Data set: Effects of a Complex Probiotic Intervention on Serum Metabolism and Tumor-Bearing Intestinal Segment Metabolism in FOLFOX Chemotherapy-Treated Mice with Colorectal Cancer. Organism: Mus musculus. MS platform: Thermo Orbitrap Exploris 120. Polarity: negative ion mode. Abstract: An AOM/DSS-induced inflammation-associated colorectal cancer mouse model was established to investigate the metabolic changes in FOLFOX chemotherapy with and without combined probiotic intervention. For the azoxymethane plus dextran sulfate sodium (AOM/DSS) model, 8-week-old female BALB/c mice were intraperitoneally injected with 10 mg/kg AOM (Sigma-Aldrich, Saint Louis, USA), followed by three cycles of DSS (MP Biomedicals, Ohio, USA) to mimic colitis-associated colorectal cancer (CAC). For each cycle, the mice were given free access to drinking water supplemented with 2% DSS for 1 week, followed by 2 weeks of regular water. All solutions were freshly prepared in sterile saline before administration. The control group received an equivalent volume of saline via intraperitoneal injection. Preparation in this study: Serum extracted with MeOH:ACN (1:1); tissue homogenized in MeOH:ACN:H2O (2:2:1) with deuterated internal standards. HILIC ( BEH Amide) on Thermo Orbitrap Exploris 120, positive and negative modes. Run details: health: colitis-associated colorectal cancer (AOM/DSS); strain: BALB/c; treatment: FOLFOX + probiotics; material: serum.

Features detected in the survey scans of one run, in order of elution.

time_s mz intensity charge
158 165.033 1.8e5 -
158 169.061 1.2e5 -
158 237.972 1.1e5 -
158 272.098 9.5e4 -
158 410.146 9.3e4 -
158 381.083 8.7e4 -
158 254.220 8.0e4 -
158 143.991 6.8e4 -
158 112.040 6.5e4 -
158 235.083 6.2e4 -
158 282.032 4.6e4 -
158 114.019 4.3e4 -
158 271.067 4.0e4 -
158 285.093 3.9e4 -
158 142.998 2.9e4 -
158 235.120 2.4e4 -
158 242.220 2.4e4 -
158 380.087 2.3e4 -
159 398.165 1.5e6 1
159 303.080 8.2e5 1
159 322.076 6.3e5 1
159 176.092 4.1e5 -
159 384.198 3.8e5 -
159 428.176 3.7e5 -
159 300.105 3.3e5 -
159 254.079 2.9e5 -
159 88.040 2.6e5 -
159 244.099 1.5e5 -
159 481.202 1.5e5 -
159 321.080 1.4e5 -
159 319.054 1.4e5 -
159 219.100 1.3e5 -
159 306.130 1.2e5 -
159 102.056 9.2e4 -
159 185.012 8.8e4 -
159 199.058 7.9e4 -
159 199.170 6.3e4 -
159 207.077 5.4e4 -
159 276.061 5.0e4 -
159 147.029 4.6e4 -
159 193.035 4.5e4 -
159 267.123 3.9e4 -
159 173.008 3.6e4 -
159 291.050 3.6e4 -
159 112.988 3.2e4 -
159 295.263 2.6e4 -
159 159.029 2.4e4 -
159 203.988 2.3e4 -
159 143.021 2.1e4 -
159 406.151 4.3e5 -
159 128.071 1.1e5 -
159 481.235 8.6e4 1
159 318.028 8.5e4 -
159 256.076 8.3e4 -
159 635.282 7.8e4 -
159 364.123 6.8e4 -
159 396.118 5.7e4 -
159 313.039 4.0e4 -
159 190.050 3.3e4 -
159 199.010 3.2e4 -
159 306.251 2.6e4 -
160 245.042 1.2e5 -
160 159.056 9.0e4 -
160 457.235 8.9e4 1
160 146.045 4.6e4 -
160 247.039 4.5e4 -
160 222.951 2.8e4 -
161 219.977 8.3e4 -
161 236.004 4.8e4 -
161 274.051 2.7e4 -
161 381.008 2.4e4 -
161 266.040 2.2e4 -
161 204.049 2.1e4 -
161 339.067 2.0e4 -
161 325.088 8.9e5 -
161 272.061 6.4e5 1
161 138.042 2.0e5 -
161 154.036 1.9e5 -
161 254.014 1.6e5 -
161 148.970 3.2e4 -
161 356.170 2.9e4 -
161 255.046 2.2e4 -
162 181.047 2.0e6 1
162 244.043 1.2e6 -
162 299.072 4.3e5 1
162 164.021 5.2e4 -
162 311.222 3.4e4 -
162 147.962 1.9e4 -
163 303.094 5.6e4 -
163 330.137 4.9e4 -
163 235.953 3.3e4 -
163 435.251 2.3e4 -
163 209.948 9.6e5 1
163 364.086 3.5e5 -
163 240.098 1.2e5 -
163 225.926 6.4e4 -
163 194.905 4.2e4 -
163 570.006 2.9e4 -
164 403.026 9.3e5 1
164 608.046 7.8e5 1
